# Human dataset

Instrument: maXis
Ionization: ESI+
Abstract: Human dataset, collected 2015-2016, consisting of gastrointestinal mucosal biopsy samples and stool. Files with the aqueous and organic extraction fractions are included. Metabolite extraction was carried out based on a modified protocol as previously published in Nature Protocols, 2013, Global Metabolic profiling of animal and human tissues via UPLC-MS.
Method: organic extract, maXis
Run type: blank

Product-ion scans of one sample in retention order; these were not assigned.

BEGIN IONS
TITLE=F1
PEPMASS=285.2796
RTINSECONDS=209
113.9643 13
117.9594 18
126.9669 16
172.8630 16
188.8567 17
190.8724 100
191.8727 44
192.8733 16
193.8723 19
194.8681 23
200.8677 33
202.8701 26
208.8839 52
209.8839 22
212.8669 16
213.8872 40
215.8943 15
218.8659 51
219.8672 15
226.8954 13
228.8884 13
229.8614 33
230.8675 15
231.8982 23
233.8969 14
235.8953 16
236.8755 16
238.8752 20
END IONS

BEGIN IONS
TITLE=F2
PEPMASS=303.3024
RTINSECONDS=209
132.8676 46
134.0940 46
145.1069 48
148.1179 50
152.9614 47
155.8762 52
166.9435 49
167.0155 48
167.0411 48
169.8688 47
179.8811 54
179.9481 48
189.1300 61
192.8938 51
197.8923 48
198.9816 53
199.8799 51
200.8724 65
202.8797 100
211.1521 57
212.2425 47
226.8928 64
236.8888 50
247.2676 49
261.0966 52
272.8008 55
279.8122 47
287.0406 51
END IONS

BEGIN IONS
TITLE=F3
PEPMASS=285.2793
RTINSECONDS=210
115.9631 31
117.9594 24
172.8636 37
174.8596 24
174.8784 23
188.8583 47
190.8735 99
191.8737 36
192.8729 84
200.8673 94
201.8658 27
208.8820 100
209.8862 29
210.8820 43
213.8914 37
214.8884 28
215.8871 36
218.8698 83
219.8721 24
220.8665 31
222.8729 27
225.8756 26
228.8635 48
228.8860 35
230.8695 26
231.8957 25
236.8765 25
237.8820 29
END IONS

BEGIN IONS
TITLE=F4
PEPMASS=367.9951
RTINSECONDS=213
71.0438 52
98.0988 59
101.0630 83
111.0442 100
116.9691 54
135.0856 52
137.8186 62
144.9968 54
145.1021 58
150.9350 51
151.9919 52
155.9903 53
195.1225 54
200.0401 54
201.0817 64
209.8658 51
215.0958 55
231.1266 53
273.1128 56
281.1205 67
287.2729 59
304.7507 58
309.2156 53
312.2044 59
324.3289 60
325.3208 61
340.2050 52
341.7908 68
END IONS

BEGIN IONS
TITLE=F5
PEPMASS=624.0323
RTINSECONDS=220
269.9361 1
289.9420 1
331.9524 2
351.9596 1
353.9544 1
393.9691 3
413.9767 3
415.9704 2
455.9866 3
475.9921 3
477.9880 5
540.0046 13
541.0060 2
558.0158 3
622.0294 100
624.0318 3
END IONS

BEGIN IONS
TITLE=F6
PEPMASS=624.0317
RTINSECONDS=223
289.9427 1
329.9568 1
331.9525 1
351.9597 1
393.9695 3
413.9760 3
415.9713 2
455.9864 3
475.9927 3
477.9877 6
540.0054 11
541.0085 1
558.0154 4
622.0291 100
624.0320 3
END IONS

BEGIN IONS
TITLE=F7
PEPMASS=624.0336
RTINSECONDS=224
289.9424 1
331.9531 2
351.9579 2
393.9685 3
413.9756 2
415.9706 2
455.9864 2
457.9818 1
475.9926 3
477.9874 5
540.0051 14
541.0069 2
558.0156 4
622.0287 100
624.0316 3
END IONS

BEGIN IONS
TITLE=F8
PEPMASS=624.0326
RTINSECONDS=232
289.9429 2
331.9531 2
351.9592 1
353.9533 1
393.9690 4
413.9750 2
415.9712 2
455.9860 3
457.9793 1
475.9932 4
477.9868 5
540.0049 14
541.0087 2
558.0149 4
622.0287 100
624.0340 2
END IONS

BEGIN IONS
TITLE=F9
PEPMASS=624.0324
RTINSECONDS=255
289.9417 1
331.9528 2
351.9590 1
393.9695 4
413.9756 2
415.9720 2
455.9861 2
475.9916 2
477.9876 5
540.0044 12
541.0078 2
558.0140 4
622.0287 100
624.0319 2
END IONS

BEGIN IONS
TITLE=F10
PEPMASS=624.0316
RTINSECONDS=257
289.9433 1
331.9528 2
351.9591 1
393.9696 3
413.9764 2
415.9707 2
455.9869 2
475.9918 3
477.9878 5
540.0051 10
541.0079 1
558.0141 3
622.0283 100
624.0325 2
END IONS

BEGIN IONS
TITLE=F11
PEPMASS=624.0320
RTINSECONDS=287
289.9422 1
331.9526 2
351.9592 1
393.9694 3
413.9750 2
415.9696 2
455.9857 2
475.9928 3
477.9868 5
540.0043 12
541.0062 2
558.0153 4
622.0287 100
624.0317 3
END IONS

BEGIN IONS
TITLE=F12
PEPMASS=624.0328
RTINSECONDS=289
331.9524 2
351.9579 1
393.9691 3
413.9749 2
415.9715 2
455.9855 3
475.9926 2
477.9872 5
540.0045 11
541.0074 2
558.0151 4
622.0287 100
624.0301 3
END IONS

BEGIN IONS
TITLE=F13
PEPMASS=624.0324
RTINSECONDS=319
269.9363 1
289.9429 1
331.9527 2
351.9576 1
353.9558 1
393.9691 4
413.9751 2
415.9713 2
455.9858 3
475.9919 3
477.9868 6
540.0055 13
541.0062 2
558.0156 4
622.0283 100
624.0331 2
END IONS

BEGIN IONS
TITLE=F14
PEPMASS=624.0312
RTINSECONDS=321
289.9412 1
331.9529 2
351.9592 1
353.9547 1
393.9698 4
413.9748 2
415.9703 2
455.9864 3
457.9815 1
475.9922 4
477.9874 6
540.0045 12
541.0052 2
558.0147 4
622.0287 100
624.0310 2
END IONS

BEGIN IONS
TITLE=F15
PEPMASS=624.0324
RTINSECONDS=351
289.9428 1
331.9530 2
351.9597 1
353.9530 1
393.9701 3
413.9758 2
415.9713 2
455.9846 2
475.9920 3
477.9880 5
540.0048 12
541.0052 2
558.0136 4
622.0289 100
624.0328 2
END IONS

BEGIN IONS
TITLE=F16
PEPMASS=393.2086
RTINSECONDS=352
74.0453 7
117.9657 6
125.9981 7
127.0777 6
141.1308 7
143.0263 6
147.0889 7
149.0288 8
162.9912 7
170.9960 7
173.0309 7
194.0437 7
197.8586 6
198.0320 7
217.8799 7
226.9568 7
242.9974 6
245.9189 6
246.1434 6
298.8522 6
311.8249 7
316.0972 6
326.8640 7
329.1284 6
330.1859 6
336.9092 7
391.1920 8
393.2079 100
END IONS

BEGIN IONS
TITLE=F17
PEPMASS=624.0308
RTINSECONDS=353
289.9434 1
331.9525 2
351.9584 1
393.9698 3
413.9751 2
415.9721 2
455.9862 3
457.9813 1
475.9919 3
477.9875 5
540.0045 12
541.0052 2
558.0151 4
622.0289 100
624.0333 2
END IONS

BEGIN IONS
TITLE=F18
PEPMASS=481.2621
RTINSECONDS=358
117.1015 7
142.0034 8
148.9729 7
151.1132 6
152.0566 7
153.9191 7
166.9510 7
171.1248 11
199.1524 7
207.8288 6
224.0583 8
225.8979 7
246.1214 7
280.8935 7
291.8966 7
291.9883 7
336.9785 7
342.8532 7
363.2100 7
395.7925 8
399.6974 7
401.1131 7
433.7643 9
445.1989 10
466.3009 7
478.2408 7
479.2870 8
481.2620 100
END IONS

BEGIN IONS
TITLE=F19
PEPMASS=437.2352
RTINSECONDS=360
105.9702 4
129.9915 5
132.9614 5
143.0833 5
145.9724 5
147.0069 4
147.9846 5
158.0925 5
173.0099 5
184.1358 4
202.0494 6
205.0470 4
263.0688 5
265.1621 5
286.8155 5
312.1088 5
343.8771 5
375.3067 5
380.7794 4
380.9579 5
392.1664 5
398.7679 6
415.1966 5
433.8553 5
434.3689 5
435.2164 12
435.2592 9
437.2340 100
END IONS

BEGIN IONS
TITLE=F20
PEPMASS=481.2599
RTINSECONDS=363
92.0636 7
113.0692 7
115.9557 6
149.0224 7
167.1206 7
180.1121 6
187.1014 7
197.7914 6
202.0918 7
225.9129 6
239.1511 10
246.1776 7
252.1202 8
262.1347 6
272.0655 6
289.0745 6
306.1503 8
315.3307 7
323.8413 8
332.7191 7
337.1865 6
374.7063 6
403.1823 6
437.8851 7
444.2473 6
479.2473 15
479.2808 12
481.2592 100
END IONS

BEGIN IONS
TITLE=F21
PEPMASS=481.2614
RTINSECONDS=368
96.0521 8
98.0672 9
125.0356 8
131.9685 10
132.0074 8
156.0349 7
159.9626 7
169.0074 7
176.1116 8
178.9881 8
191.0922 7
198.1241 9
202.2445 8
243.1170 7
244.1360 7
254.1728 7
270.1313 7
281.1202 8
294.2550 8
308.1536 7
332.1139 7
367.1569 8
388.0795 7
393.7231 7
394.7296 7
479.2434 13
479.2910 8
481.2599 100
END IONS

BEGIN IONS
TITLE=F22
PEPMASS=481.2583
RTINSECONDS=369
112.0801 6
113.0227 6
121.1039 6
123.9688 6
124.1193 7
133.0898 9
138.9783 6
148.0718 6
158.1101 6
172.9917 7
189.9809 7
193.1200 7
202.0184 6
215.0839 6
216.0996 6
218.1147 6
229.0910 6
232.1154 6
232.9674 6
268.9466 6
282.7791 6
287.1951 7
374.2717 7
392.7652 6
403.1345 6
478.4287 7
479.2447 8
481.2599 100
END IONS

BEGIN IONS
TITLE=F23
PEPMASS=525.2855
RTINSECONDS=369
96.0716 7
101.0621 8
111.0848 7
135.1164 7
152.9957 7
163.0927 7
171.9892 8
184.0712 7
190.0385 8
215.9710 7
219.9416 7
269.9320 7
284.1649 7
301.1590 9
313.2551 9
328.8111 7
338.8201 7
352.0085 7
355.8004 7
373.1727 7
394.1610 7
424.2865 7
466.2023 7
515.7737 7
522.6221 8
522.6675 7
523.3165 10
525.2866 100
END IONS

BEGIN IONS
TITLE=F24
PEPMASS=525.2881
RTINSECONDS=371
95.0844 6
107.1028 7
126.0557 6
133.0819 6
137.0098 6
161.0480 7
183.0209 8
188.1006 8
191.0016 7
192.9736 6
202.0382 7
215.1335 10
219.0611 8
221.1697 7
226.0629 7
228.1353 7
231.1596 6
234.0214 6
276.2026 7
280.1279 6
324.2565 6
330.1100 8
360.1933 7
365.9581 6
373.1573 6
508.4203 9
523.3138 10
525.2865 100
END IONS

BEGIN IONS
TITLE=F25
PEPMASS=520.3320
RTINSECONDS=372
93.0734 55
105.0698 100
133.0848 78
138.0262 60
183.0586 65
184.0694 95
185.1164 73
185.1597 56
193.0841 55
221.1283 54
229.0670 97
261.1156 56
264.9002 59
275.0904 53
322.1195 53
325.9698 53
329.2294 66
341.2473 58
349.0941 54
353.1207 56
370.7536 61
372.4320 58
374.8976 60
388.1774 78
430.2197 57
455.7505 60
490.7808 66
517.2848 72
END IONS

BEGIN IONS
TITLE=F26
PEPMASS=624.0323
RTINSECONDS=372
289.9414 1
331.9522 2
351.9605 1
393.9684 3
413.9758 2
415.9707 2
455.9849 2
475.9939 3
477.9889 5
540.0047 12
541.0072 2
558.0150 5
622.0289 100
624.0341 3
END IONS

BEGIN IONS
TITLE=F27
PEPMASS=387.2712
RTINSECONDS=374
101.0342 6
101.0602 6
115.9643 8
128.1038 6
132.9637 7
137.1309 7
138.0916 7
185.0867 6
191.1060 8
201.0280 6
204.1856 10
214.1084 6
225.8801 6
261.1477 7
266.9066 7
268.9793 6
269.2402 6
275.8493 6
284.1312 6
287.1265 7
288.7942 6
293.9687 6
311.2951 7
340.1864 6
343.2546 6
363.2518 8
385.2896 14
387.2698 100
END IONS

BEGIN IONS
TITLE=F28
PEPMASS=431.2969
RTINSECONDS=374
102.0778 11
115.9771 11
117.9571 12
133.9397 12
136.0529 11
146.9733 13
147.0383 12
154.8775 11
177.1102 17
178.1116 11
189.0232 12
199.9032 12
200.0640 11
201.8851 12
222.1552 12
233.1404 11
246.8050 12
259.1247 13
279.0610 11
302.1015 12
309.0580 12
311.1724 12
311.2865 14
347.2103 11
347.8996 12
416.3643 12
429.2810 12
431.2974 100
END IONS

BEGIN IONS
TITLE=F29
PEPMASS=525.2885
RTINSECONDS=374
107.0864 6
109.0764 7
113.0608 6
135.0878 6
177.1086 12
185.1489 6
187.1313 6
197.1183 6
219.0611 7
229.1783 5
239.1476 6
245.9438 6
249.0680 6
253.1566 6
268.1063 5
327.1300 7
339.9738 6
354.1264 6
361.1926 5
362.9753 7
404.3248 6
420.3528 7
439.3148 6
441.2277 6
507.3485 6
507.4135 9
523.3120 11
525.2878 100
END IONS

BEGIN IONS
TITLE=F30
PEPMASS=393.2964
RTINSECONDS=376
100.9563 34
140.9915 46
149.0229 100
153.0006 34
155.0210 37
155.0433 37
168.0367 41
172.0023 36
173.0090 42
174.0837 37
181.0551 49
193.0013 36
193.0731 39
199.1648 41
209.0828 40
217.0592 34
223.0895 39
255.7535 35
275.1432 36
281.1836 36
281.9575 35
292.9063 37
325.8622 34
331.1884 51
375.1145 38
391.1924 99
391.2402 34
393.2912 88
END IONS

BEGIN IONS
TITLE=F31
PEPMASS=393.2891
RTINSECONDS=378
110.0794 53
113.9609 54
133.0874 69
134.9790 54
155.1741 65
157.1513 54
158.1022 65
166.1322 65
184.9785 76
199.0043 63
209.0849 65
214.0405 90
245.1481 56
251.0373 65
251.0751 55
257.0920 54
303.0987 58
307.1403 61
311.1541 74
327.1534 100
331.1847 59
349.3145 64
354.3667 72
379.3040 57
390.9833 55
391.1870 77
391.2244 69
393.2886 79
END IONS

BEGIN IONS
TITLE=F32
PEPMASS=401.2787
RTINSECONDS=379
115.9594 7
116.9700 2
117.9586 5
119.9507 3
126.9640 3
161.9631 2
165.0758 2
247.9384 3
254.9246 3
269.9891 2
283.2565 32
284.2596 6
296.2870 3
310.0106 3
310.9913 2
311.2860 3
311.9417 4
312.2952 3
332.0064 3
333.8149 2
335.9405 2
353.9420 2
371.9586 2
373.9514 3
393.9662 2
399.2160 2
399.2659 3
401.2791 100
END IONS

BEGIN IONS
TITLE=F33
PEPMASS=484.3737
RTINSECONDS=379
91.0564 11
121.1060 10
133.0855 23
147.1031 12
148.1174 10
162.0000 11
174.9865 11
175.1364 10
177.1077 14
187.9745 10
191.0008 12
217.8759 10
227.1174 10
240.8103 10
259.1167 11
287.9821 12
289.1571 11
322.1529 11
327.1887 10
377.8304 10
399.1419 16
427.2442 11
453.4239 10
467.3474 17
481.2531 100
481.3026 48
482.2526 37
482.3057 50
END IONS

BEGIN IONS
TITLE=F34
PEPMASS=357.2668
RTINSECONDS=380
107.8673 12
113.9714 12
123.1160 10
149.8431 10
155.0559 9
161.0030 8
185.9998 8
198.0076 10
213.1941 9
223.1321 9
227.0688 9
233.9527 9
246.1946 10
268.3032 9
276.1581 8
284.2718 11
285.3051 9
291.0807 9
297.9888 11
300.7886 8
303.1582 9
311.2165 10
311.3603 8
312.8071 9
336.1678 8
339.2216 10
341.3006 10
357.2649 100
END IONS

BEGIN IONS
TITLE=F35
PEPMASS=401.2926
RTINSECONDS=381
100.9629 9
115.9660 24
116.9731 17
117.9618 34
119.9612 10
130.9544 8
133.9741 10
149.0315 9
156.9653 8
211.0662 8
218.8679 8
229.9271 8
246.9328 10
247.9365 9
271.9361 9
274.9372 10
283.2671 37
284.2663 20
295.9814 8
298.9764 8
311.2998 13
330.9870 10
332.9531 15
333.9629 9
340.9812 8
378.9695 9
399.2738 8
401.2942 100
END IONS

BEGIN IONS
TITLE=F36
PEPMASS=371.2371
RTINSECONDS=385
93.0273 1
101.0495 4
109.0863 2
111.0302 3
131.9137 1
133.9188 1
151.0974 1
175.1290 1
187.0357 1
189.0336 1
212.0956 1
212.9620 2
220.8954 1
225.2058 1
267.2361 2
268.2350 3
283.2333 3
285.2438 1
311.2710 1
324.2898 14
324.3766 1
325.2964 4
325.3439 1
326.2942 2
368.3827 4
369.3445 3
369.3932 3
371.2371 100
END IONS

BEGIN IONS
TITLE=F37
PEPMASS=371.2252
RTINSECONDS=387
93.0569 6
101.0453 18
111.0288 27
116.9695 6
117.9453 6
119.0748 6
129.0370 13
133.0724 6
137.0796 6
141.9781 6
156.8688 7
173.0126 6
199.0159 6
200.8343 6
201.1471 6
208.9770 6
229.1410 9
254.0051 7
283.2225 14
320.1949 7
324.2808 38
325.2851 12
325.3391 11
368.3702 9
369.1345 10
369.2159 6
369.3325 13
371.2232 100
END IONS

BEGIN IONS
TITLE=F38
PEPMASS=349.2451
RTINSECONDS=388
109.0875 63
113.9496 61
131.9437 55
131.9597 53
135.0971 61
137.0842 55
140.0110 58
145.0798 64
155.0592 53
156.9759 55
163.0020 100
179.0780 52
179.1312 53
185.0877 73
191.0030 63
202.0558 58
206.9962 97
209.8687 63
210.8863 83
215.9533 61
227.7891 72
237.1684 55
267.9493 68
286.1868 76
302.2469 61
331.2216 59
332.2063 74
347.2888 67
END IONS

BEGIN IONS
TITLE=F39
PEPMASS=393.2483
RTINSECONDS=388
101.0517 21
123.9845 16
131.0041 17
134.9510 15
149.0068 37
152.9787 16
164.9997 34
174.9670 22
183.0737 15
184.9648 50
187.0086 17
198.9848 30
208.1212 15
255.0563 16
285.0517 17
286.8264 17
288.1812 16
304.2619 20
314.0226 19
340.4230 17
348.2719 15
355.1424 19
380.1473 17
390.9864 22
391.1401 32
391.1881 35
391.3236 15
393.2449 100
END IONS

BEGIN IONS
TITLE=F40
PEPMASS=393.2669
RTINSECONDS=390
108.0246 18
149.0147 100
153.0631 19
154.9894 24
156.9675 20
158.9819 29
167.0203 27
170.9800 53
172.9976 31
174.9806 31
186.9870 18
188.9877 28
198.9894 25
219.0655 19
257.0842 19
280.0939 18
281.1548 28
307.1103 28
313.1406 20
327.1375 28
335.6706 21
336.1612 24
337.1527 30
349.8713 18
355.1670 42
391.1627 39
391.2071 46
393.2699 90
END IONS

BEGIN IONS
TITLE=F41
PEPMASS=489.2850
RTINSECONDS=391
133.0754 2
134.1047 2
146.0818 2
147.1070 2
149.1236 2
162.8929 2
176.0986 2
189.1487 2
191.0067 2
198.0705 2
243.0527 3
266.0757 2
270.1016 2
279.8810 2
289.8649 2
321.1094 100
322.1135 13
323.1062 8
323.2383 2
347.2031 2
349.0977 5
376.2849 2
404.6627 2
416.3911 2
465.7861 2
487.2823 4
487.3175 6
489.2847 67
END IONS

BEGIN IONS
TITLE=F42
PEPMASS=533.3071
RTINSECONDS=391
95.0832 4
111.0452 5
121.0950 4
147.1118 4
149.1254 7
150.1239 4
171.0524 5
196.9577 7
200.9555 5
210.9977 4
214.9711 7
215.0727 4
221.0085 4
227.8573 5
241.1302 4
264.0240 4
266.1568 4
293.1807 4
365.1321 81
366.1363 15
381.1276 5
399.7515 4
437.2916 4
449.1719 5
461.2343 4
530.7947 5
531.3096 51
533.3082 100
END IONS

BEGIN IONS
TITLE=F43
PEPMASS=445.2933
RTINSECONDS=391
101.0598 2
119.0885 3
134.0939 2
145.9671 2
147.0354 3
149.1298 3
169.0890 2
172.0277 2
173.0695 2
175.1416 2
206.0096 2
218.8955 2
219.1414 3
225.1360 2
269.2489 2
277.1061 100
278.1112 12
279.1050 9
293.1006 3
311.0555 2
312.0660 2
365.1472 2
390.1092 2
401.1635 2
407.4510 2
425.7932 3
443.2974 9
445.2950 44
END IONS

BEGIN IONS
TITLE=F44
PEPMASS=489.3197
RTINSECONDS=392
127.0504 4
133.0911 4
140.9910 3
149.1313 4
157.0141 3
183.1009 8
185.1122 6
189.1619 4
199.1097 3
215.0656 3
261.1274 3
272.9473 4
274.9378 4
279.1795 4
305.0517 3
321.1320 72
322.1324 16
323.1317 12
335.7123 3
337.1249 8
419.1864 4
422.1218 4
446.9565 4
459.2821 4
486.8324 4
487.3199 35
487.6573 4
489.3198 100
END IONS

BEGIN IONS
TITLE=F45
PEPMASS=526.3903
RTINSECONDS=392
126.0129 42
130.0591 41
143.0804 37
148.1003 45
156.9818 42
172.9885 38
177.1107 82
243.2277 39
253.1208 43
258.0976 38
274.9510 37
283.1712 50
287.1065 38
287.2598 41
327.1971 37
364.2248 55
373.8014 43
383.0469 37
413.0555 39
428.7556 54
441.3346 39
507.4166 100
508.4146 41
509.4042 42
523.2783 73
523.3280 92
524.3646 84
524.4802 38
END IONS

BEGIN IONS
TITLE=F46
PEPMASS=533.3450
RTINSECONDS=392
98.9705 6
121.1002 6
123.1155 6
135.1173 7
149.1360 6
162.9906 7
166.0860 6
166.9787 6
189.1100 6
205.1659 6
217.8820 6
252.9627 6
259.0341 7
297.9721 5
326.7981 6
363.1936 7
365.1584 38
366.2344 7
367.1611 5
375.1207 6
403.0492 6
450.2868 6
452.2377 6
464.8026 6
495.3739 8
530.9602 6
531.3469 100
533.3453 58
END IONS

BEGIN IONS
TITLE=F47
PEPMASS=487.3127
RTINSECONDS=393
140.9914 2
141.0594 3
168.9544 2
169.8806 2
205.1112 2
231.1337 3
246.1882 3
267.1740 3
277.2650 2
283.1511 2
289.0484 2
289.8871 3
295.1566 2
311.1905 3
319.1089 2
319.3647 3
321.0782 3
321.1284 17
322.1266 5
343.2188 2
354.8526 2
372.1443 2
406.4617 2
419.2282 2
441.3132 2
484.3862 3
485.2495 3
487.3128 100
END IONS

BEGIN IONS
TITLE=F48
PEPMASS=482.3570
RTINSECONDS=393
122.1031 50
133.0825 96
135.1173 40
147.9623 40
153.0294 40
155.0026 42
165.1112 41
170.2046 44
194.1561 44
195.1173 43
197.0556 48
226.2490 40
236.9939 41
239.1479 73
243.2404 40
296.1512 45
315.1514 39
318.1793 39
365.6958 43
370.8723 42
410.3744 41
434.4141 46
440.0294 40
441.2858 67
479.2758 56
479.3237 100
480.3185 61
480.5320 98
END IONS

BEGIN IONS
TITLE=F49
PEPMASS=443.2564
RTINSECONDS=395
107.0636 6
109.0189 6
123.0696 5
143.0776 6
149.1270 5
150.9604 5
162.9575 7
170.9911 6
172.9971 5
175.0896 5
179.1342 6
188.9749 8
199.0953 5
215.0704 6
218.0804 6
277.0833 29
310.3069 6
316.9776 5
328.0467 6
366.0278 6
383.1850 6
397.2580 8
415.2689 5
424.2443 6
427.3471 8
441.1956 5
441.2485 11
443.2584 100
END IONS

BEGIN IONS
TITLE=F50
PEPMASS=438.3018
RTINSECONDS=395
111.1146 62
113.0506 67
116.9577 63
132.0937 66
170.9931 64
173.9951 69
177.1006 62
182.9955 66
188.0864 65
191.0032 63
199.1037 74
199.9797 62
211.0560 66
224.0918 70
229.0223 65
237.0730 62
239.1322 91
240.9041 70
284.2363 62
296.1820 64
300.1588 100
315.1289 89
332.1478 67
346.1465 62
358.1117 67
373.0432 66
390.2757 65
393.2823 62
END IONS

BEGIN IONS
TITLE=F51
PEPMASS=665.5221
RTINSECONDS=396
115.0772 97
116.0603 36
116.0787 18
127.1021 12
129.0637 12
133.0813 23
147.1046 18
149.1191 23
159.0601 27
163.1314 16
177.0947 14
234.1342 14
237.1988 14
255.2108 15
281.2238 13
305.2610 21
333.2592 12
351.2695 100
352.2558 35
369.2744 47
370.2769 16
391.1322 12
498.2036 14
621.9760 39
622.9664 16
662.3792 13
663.3526 25
665.5217 68
END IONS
